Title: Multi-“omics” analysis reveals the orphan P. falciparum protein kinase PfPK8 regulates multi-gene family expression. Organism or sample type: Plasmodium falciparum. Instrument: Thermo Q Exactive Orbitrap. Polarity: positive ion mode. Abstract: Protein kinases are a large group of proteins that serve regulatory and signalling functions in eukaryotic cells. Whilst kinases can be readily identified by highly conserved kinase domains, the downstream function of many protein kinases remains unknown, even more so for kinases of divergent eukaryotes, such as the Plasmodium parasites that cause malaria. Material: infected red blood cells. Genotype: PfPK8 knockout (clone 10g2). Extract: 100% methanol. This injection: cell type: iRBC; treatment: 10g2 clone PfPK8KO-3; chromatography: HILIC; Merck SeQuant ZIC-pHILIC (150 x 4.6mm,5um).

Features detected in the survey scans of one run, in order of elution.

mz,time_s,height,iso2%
228.232,1722,4.4e5,-
163.075,1722,1.6e5,-
214.144,1722,1.5e5,-
340.191,1724,1.3e6,-
122.096,1724,8.4e5,-
338.244,1724,5.1e5,-
341.307,1724,4.2e5,-
742.536,1724,3.6e5,-
453.600,1725,2.0e5,-
761.587,1726,3.4e5,-
195.123,1726,2.4e5,-
194.117,1726,1.5e5,-
333.251,1727,3.4e5,-
302.565,1727,2.7e5,-
788.614,1728,8.2e5,-
763.604,1728,6.5e5,-
1004.789,1728,3.8e5,-
605.549,1728,3.8e5,-
227.129,1728,3.3e5,-
756.493,1728,3.1e5,-
770.565,1728,3.0e5,-
412.343,1728,2.7e5,-
180.102,1728,1.5e5,-
343.153,1728,1.5e5,-
769.555,1730,3.6e5,-
187.144,1730,2.2e5,-
332.258,1730,1.3e5,-
678.501,1730,1.3e5,-
816.703,1731,1.2e6,-
340.328,1731,5.5e5,-
172.133,1731,2.1e5,-
788.675,1731,1.8e5,-
277.200,1731,1.3e5,-
145.142,1731,1.3e5,-
340.294,1732,8.2e5,-
784.524,1732,5.0e5,-
789.617,1732,4.0e5,-
1032.818,1732,3.8e5,-
178.123,1732,2.7e5,-
577.516,1732,2.1e5,-
